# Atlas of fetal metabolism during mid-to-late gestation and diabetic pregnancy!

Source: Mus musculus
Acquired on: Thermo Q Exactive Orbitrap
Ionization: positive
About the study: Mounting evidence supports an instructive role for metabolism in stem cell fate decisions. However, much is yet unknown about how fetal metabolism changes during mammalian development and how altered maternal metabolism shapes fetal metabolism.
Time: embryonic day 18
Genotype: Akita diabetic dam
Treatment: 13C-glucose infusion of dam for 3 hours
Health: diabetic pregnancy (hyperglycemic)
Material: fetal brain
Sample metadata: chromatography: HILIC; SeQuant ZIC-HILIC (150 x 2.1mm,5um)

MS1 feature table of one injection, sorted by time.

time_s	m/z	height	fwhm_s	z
501	476.1606	2.3e4	16	-
501	178.0707	2.1e4	19	-
504	282.1179	1.5e5	19	-
504	310.1124	1.1e5	22	1
504	88.1125	8.7e4	16	-
504	431.0717	7.0e4	19	-
504	292.1020	1.8e4	16	-
508	212.0608	1.4e5	53	-
508	276.1184	1.3e5	22	1
508	347.0243	6.7e4	16	-
508	340.0272	6.3e4	28	-
508	124.0870	6.1e4	212	-
508	172.0717	6.1e4	25	-
508	916.1421	5.7e4	13	-
508	212.1328	5.6e4	25	-
508	600.0492	5.5e4	13	-
508	508.1083	3.6e4	22	-
508	164.0552	3.6e4	25	-
508	561.1966	3.5e4	22	-
508	237.1957	2.7e4	581	-
508	173.1535	1.8e4	116	-
508	308.0296	1.8e4	19	-
508	247.0475	1.6e4	44	-
508	139.1116	1.2e4	38	-
511	342.0689	1.6e5	19	-
511	212.0431	1.4e5	16	-
511	630.0703	9.8e4	19	1
511	611.0996	8.7e4	22	1
511	400.2435	7.8e4	182	-
511	639.1235	7.8e4	19	1
511	752.0715	7.1e4	13	-
511	205.0816	7.0e4	25	-
511	506.0132	6.7e4	16	-
511	240.1419	5.1e4	408	-
511	383.2167	3.9e4	160	-
511	442.1845	2.8e4	19	-
511	228.1956	2.8e4	457	-
511	210.0607	2.6e4	31	-
511	614.1075	2.5e4	16	-
511	248.1696	2.2e4	146	-
511	332.1558	2.1e4	13	-
511	97.0281	2.0e4	16	-
511	423.1822	2.0e4	125	-
511	279.6855	1.7e4	19	-
511	405.0084	1.4e4	13	-
514	190.1072	1.8e5	338	-
514	615.1533	1.3e5	19	1
514	491.0317	1.1e5	19	1
514	213.0942	8.3e4	135	-
514	146.0269	7.8e4	19	-
514	180.0865	7.4e4	22	-
514	519.1778	5.6e4	47	-
514	260.0527	4.6e4	16	-
514	241.0308	4.0e4	19	-
514	138.0548	3.8e4	19	-
514	125.0710	3.1e4	212	-
514	468.0158	3.0e4	16	-
514	422.0351	2.6e4	13	-
514	288.1185	2.5e4	16	-
514	432.0491	2.4e4	16	-
514	450.0043	2.1e4	16	-
514	472.0002	2.0e4	13	-
514	319.1242	1.9e4	13	-
514	277.1987	1.9e4	301	-
514	507.0101	1.9e4	13	-
514	365.2061	1.7e4	177	-
514	171.0050	1.7e4	16	-
514	318.1292	1.6e4	16	-
517	109.0763	1.1e5	25	-
517	212.1787	8.0e4	28	-
517	255.0639	5.8e4	22	-
517	175.0824	5.0e4	19	-
517	428.0057	3.0e4	22	-
517	428.1265	2.4e4	13	-
517	110.0796	2.2e4	22	-
517	156.1018	1.6e4	76	-
517	308.1473	1.6e4	22	-
517	282.2211	1.6e4	44	-
517	118.0687	1.4e4	28	-
517	244.1175	1.2e4	22	-
520	749.1063	1.1e5	16	1
520	152.0471	9.2e4	824	-
520	262.1028	8.2e4	41	1
520	890.1249	6.0e4	13	-
520	591.0391	5.1e4	13	-
520	732.0549	4.5e4	13	-
520	466.0616	3.3e4	13	-
520	277.1387	3.1e4	16	-
520	422.2235	2.4e4	22	-
520	185.9901	2.3e4	19	-
520	156.0833	2.3e4	28	-
520	347.1666	2.0e4	16	-
520	203.1833	1.7e4	25	-
520	284.0793	1.6e4	25	-
520	241.9854	1.3e4	13	-
523	212.0865	1.3e5	143	-
523	241.0485	1.0e5	22	-
523	851.0927	9.2e4	16	1
523	469.1050	7.8e4	19	-
523	212.0521	4.4e4	35	-
523	327.0078	3.5e4	72	-
523	156.0978	3.3e4	34	-
523	257.1491	2.8e4	82	-
523	212.1398	2.3e4	16	-
523	168.0688	2.2e4	143	-
523	262.1505	1.6e4	16	-
527	309.1650	1.9e5	25	-
527	142.0444	1.7e5	13	-
527	142.0706	1.6e5	13	-
527	220.0033	1.5e5	28	-
527	141.9809	1.5e5	28	-
527	446.0458	1.3e5	16	-
527	142.0066	1.2e5	16	-
527	142.0194	6.8e4	22	-
527	142.0029	5.0e4	16	-
527	142.0137	3.0e4	19	-
527	156.1282	2.9e4	44	-
527	156.0244	2.8e4	56	-
527	462.0100	2.7e4	13	-
527	156.0699	2.4e4	19	-
527	205.0222	2.3e4	13	-
527	283.0970	2.3e4	16	-
527	220.9992	2.3e4	16	-
527	246.0486	2.0e4	19	-
527	382.0672	1.7e4	13	-
527	156.0712	1.7e4	19	-
527	385.0583	1.6e4	13	-
527	143.0394	1.4e4	38	-
530	349.0537	1.4e5	22	1
530	277.0960	1.3e5	28	1
530	466.0199	1.1e5	19	-
530	847.1202	1.1e5	13	-
530	587.0667	7.3e4	16	-
530	315.1851	5.8e4	25	-
530	143.0234	5.7e4	31	-
530	607.0389	5.5e4	16	-
530	212.0749	5.4e4	50	-
530	576.0733	4.9e4	13	-
530	728.0838	4.8e4	13	-
530	494.1326	4.5e4	22	-
530	146.1649	4.5e4	16	-
530	232.1401	4.4e4	19	-
530	157.0738	3.7e4	53	-
530	382.1334	3.0e4	28	-
530	446.0326	3.0e4	13	-
530	204.1341	2.9e4	16	-
530	449.1093	2.7e4	19	-
530	431.0904	2.6e4	16	-
530	137.0456	2.6e4	16	-
530	304.1608	2.5e4	19	-
530	245.0893	2.3e4	19	-
530	312.1310	2.3e4	22	-
530	262.0262	2.1e4	19	-
530	80.9735	1.7e4	19	-
530	136.0967	1.5e4	16	-
530	311.1714	1.5e4	16	-
533	343.0115	1.3e5	25	-
533	142.0451	1.2e5	22	-
533	142.0091	1.2e5	25	-
533	141.9828	1.2e5	19	-
533	142.0724	1.0e5	19	-
533	250.0505	1.0e5	22	-
533	233.1492	8.5e4	16	-
533	142.0309	6.6e4	25	-
533	319.1605	6.4e4	16	-
533	290.1452	4.8e4	16	-
533	490.0725	3.9e4	19	-
533	205.0347	3.7e4	41	-
533	409.1211	3.1e4	16	-
533	291.1116	2.9e4	28	-
533	179.9820	2.7e4	38	-
533	631.0908	2.4e4	13	-
533	156.0566	2.4e4	19	-
533	589.0273	2.0e4	13	-
533	235.1688	1.4e4	19	-
536	235.0921	1.3e5	25	-
536	663.0593	1.0e5	12	-
536	295.1493	7.7e4	19	-
536	219.1335	5.4e4	12	-
536	468.1209	4.7e4	16	-
536	247.1396	4.7e4	16	-
536	217.0816	3.6e4	25	-
536	261.1204	3.6e4	41	-
536	209.0589	3.5e4	25	-
536	559.1569	2.9e4	38	-
536	283.2818	2.1e4	125	-
536	527.1571	1.4e4	22	-
536	139.0502	1.1e4	25	-
539	221.0765	1.1e5	19	-
539	522.2019	1.0e5	31	1
539	184.1008	8.6e4	31	-
539	122.0813	7.8e4	275	-
539	422.9776	7.7e4	15	-
539	142.0066	6.6e4	19	-
539	271.1046	5.3e4	28	-
539	465.0774	5.3e4	15	-
539	545.9858	4.7e4	12	-
539	476.0922	3.8e4	15	-
539	646.1939	3.5e4	22	-
539	305.1084	3.1e4	15	-
539	380.1573	2.8e4	22	-
539	471.0936	2.8e4	12	-
539	684.0935	2.3e4	12	-
539	247.0933	1.8e4	22	-
539	349.0731	1.5e4	15	-
539	244.0918	1.5e4	12	-
539	208.1543	1.1e4	120	-
539	150.0582	1.1e4	41	-
542	212.1279	1.4e5	89	-
542	212.0633	1.3e5	22	-
542	212.0842	1.2e5	136	-
542	335.0729	1.1e5	19	-
542	248.0872	9.0e4	15	-
542	543.0740	8.0e4	19	-
542	106.0502	5.4e4	22	-
542	212.1128	4.2e4	50	-
542	304.0785	3.0e4	19	-
542	293.0972	2.6e4	31	-
542	284.1333	2.1e4	28	-
542	308.0349	2.1e4	25	-
542	403.0033	2.1e4	12	-
542	207.1240	1.7e4	141	-
542	179.0482	1.6e4	44	-
542	216.0628	1.6e4	12	-
542	93.0654	1.2e4	38	-
545	299.9694	6.6e4	22	-
545	233.1127	6.6e4	19	-
545	142.0436	6.3e4	15	-
545	202.9756	6.2e4	19	-
545	203.0188	5.3e4	25	-
545	270.0638	5.3e4	19	-
545	379.9354	5.0e4	19	-
545	181.0704	4.9e4	15	-
545	502.9434	4.2e4	12	-
545	386.1453	2.9e4	12	-
545	198.1271	2.9e4	15	-
545	405.0650	2.5e4	19	-
545	142.0862	2.3e4	223	-
545	116.0109	2.3e4	13	-
545	307.9475	2.2e4	44	-
545	308.0293	2.0e4	41	-
545	262.1390	1.9e4	25	-
545	246.1332	1.7e4	164	-
545	311.0896	1.7e4	22	-
545	549.3988	1.4e4	22	-
548	588.0857	1.1e5	16	-
548	205.0817	9.2e4	16	-
548	389.1310	7.4e4	19	-
548	285.1204	6.5e4	25	-
548	282.1000	5.9e4	31	-
548	132.1019	4.7e4	142	-
548	207.0053	4.6e4	16	-
548	228.1228	4.4e4	44	-
548	618.3236	4.4e4	31	-
548	459.9012	4.3e4	13	-
548	203.0626	4.3e4	15	-
548	109.0286	4.3e4	19	-
548	457.9251	4.2e4	15	-
548	158.0810	3.9e4	153	-
548	225.0156	3.4e4	22	-
548	261.9846	3.3e4	22	-
548	203.1312	3.2e4	16	-
548	333.0858	3.0e4	48	-
548	424.0372	3.0e4	22	-
548	246.0362	2.7e4	22	-
548	304.0593	2.6e4	19	-
548	276.0740	2.3e4	22	-
548	353.9197	1.9e4	19	-
548	287.0326	1.9e4	13	-
548	408.0754	1.9e4	13	-
548	301.0699	1.8e4	31	-
548	359.9612	1.7e4	13	-
548	302.0707	1.6e4	25	-
548	161.1283	1.6e4	25	-
548	226.1280	1.5e4	19	-
548	414.9703	1.5e4	22	-
548	301.0161	1.4e4	25	-
548	285.0926	1.4e4	25	-
548	289.1137	1.2e4	35	-
548	171.0534	1.2e4	19	-
551	212.0123	1.5e5	48	1
551	194.1174	1.0e5	236	-
551	618.1985	5.2e4	41	-
551	176.9613	4.5e4	35	-
551	212.1373	4.3e4	29	-
551	414.8834	4.3e4	22	-
551	562.1536	3.4e4	16	-
551	336.8934	3.2e4	19	-
551	706.2260	3.1e4	38	-
551	617.6968	2.9e4	31	-
551	706.3687	2.8e4	35	-
551	176.0915	2.6e4	41	-
551	198.0762	2.5e4	19	-
551	618.4490	2.4e4	35	-
551	289.0384	2.4e4	16	-
551	706.5117	2.4e4	29	-
551	496.9698	2.2e4	19	-
551	512.9478	2.1e4	22	-
551	184.1076	1.9e4	22	-
551	166.0862	1.8e4	108	-
551	309.0150	1.8e4	19	-
551	401.9173	1.7e4	22	-
551	260.0438	1.4e4	25	-
551	244.1902	1.3e4	39	-
555	131.1179	1.8e5	22	1
555	212.0146	1.3e5	31	-
555	74.0970	8.5e4	25	-
555	618.0730	8.3e4	32	-
555	264.0468	6.5e4	19	1
555	432.0658	5.4e4	19	-
555	256.9273	5.0e4	22	-
555	336.0682	4.4e4	19	-
555	298.9924	3.3e4	19	-
555	469.0489	3.1e4	19	-
555	706.0826	2.8e4	32	-
555	212.0090	2.8e4	22	-
555	278.9092	2.7e4	25	-
555	398.9931	2.6e4	25	-
555	249.0461	2.3e4	22	-
555	252.1438	2.1e4	509	-
555	286.0284	2.1e4	16	-
555	358.8752	2.0e4	19	-
555	212.1204	1.8e4	41	-
558	313.0288	1.3e5	16	1
558	219.0050	1.3e5	16	1
558	308.0740	1.2e5	16	1
558	212.1785	1.0e5	22	-
558	237.0155	8.8e4	16	1
558	291.0470	7.2e4	19	-
558	267.0566	4.9e4	16	-
558	290.0632	4.4e4	16	1
558	276.0467	4.3e4	16	-
558	277.0500	3.0e4	16	-
558	353.1334	3.0e4	19	-
558	222.0149	2.2e4	13	-
558	143.0814	2.0e4	392	-
558	366.0791	1.9e4	13	-
558	193.1334	1.8e4	147	-
561	191.0661	1.6e5	19	-
561	617.9478	7.7e4	41	-
561	617.8226	6.4e4	41	-
561	231.0108	5.7e4	29	-
561	303.0469	5.2e4	19	-
561	240.9247	3.1e4	26	-
561	321.0574	2.5e4	19	-
561	255.0259	2.4e4	16	-
561	332.0529	2.1e4	29	-
561	198.9432	2.1e4	25	-
561	705.9388	2.0e4	48	-
561	140.9946	1.9e4	13	-
561	193.9880	1.8e4	35	-
561	246.9848	1.4e4	16	-
561	347.1667	1.3e4	13	-
564	343.1913	8.7e4	19	-
564	315.1851	5.6e4	23	-
564	104.1175	4.0e4	16	-
564	310.1684	3.5e4	23	-
564	765.2043	2.7e4	19	-
564	301.1694	2.0e4	44	-
564	346.1242	1.9e4	19	-
564	291.1546	1.4e4	13	-
564	296.1528	1.1e4	13	-
564	214.9706	9.8e3	39	-
567	292.1326	8.7e4	16	-
567	226.0555	4.8e4	38	-
567	293.1359	4.6e4	16	-
567	587.0976	3.7e4	19	-
567	428.0785	3.3e4	13	-
567	589.0428	3.2e4	16	-
567	689.2101	2.9e4	19	-
567	590.1077	2.6e4	16	-
567	588.1019	2.5e4	13	-
567	205.1181	2.4e4	19	-
567	502.9852	2.1e4	16	-
567	665.0376	2.0e4	26	-
571	104.0799	1.5e5	16	-
571	684.2545	1.4e5	26	1
571	596.1859	3.5e4	29	-
571	725.9245	3.2e4	20	-
571	596.3108	2.5e4	59	-
571	333.0588	2.2e4	19	-
571	667.2281	1.8e4	23	-
571	139.1117	1.0e4	29	-
574	405.0086	1.8e5	23	1
574	529.9857	8.1e4	17	-
574	627.9475	5.8e4	23	-
574	426.9907	3.9e4	20	-
574	596.0606	3.6e4	49	-
574	605.9784	2.9e4	17	-
574	649.0206	2.1e4	17	-
574	567.9689	1.6e4	23	-
574	84.0813	1.1e4	26	-
577	529.9688	1.5e5	26	1
577	104.1351	1.2e5	26	-
577	525.0287	9.4e4	20	1
577	274.0139	5.5e4	17	-
577	386.0463	4.7e4	20	-
577	449.0762	4.2e4	20	-
577	327.5959	4.0e4	14	-
577	104.1025	3.6e4	23	-
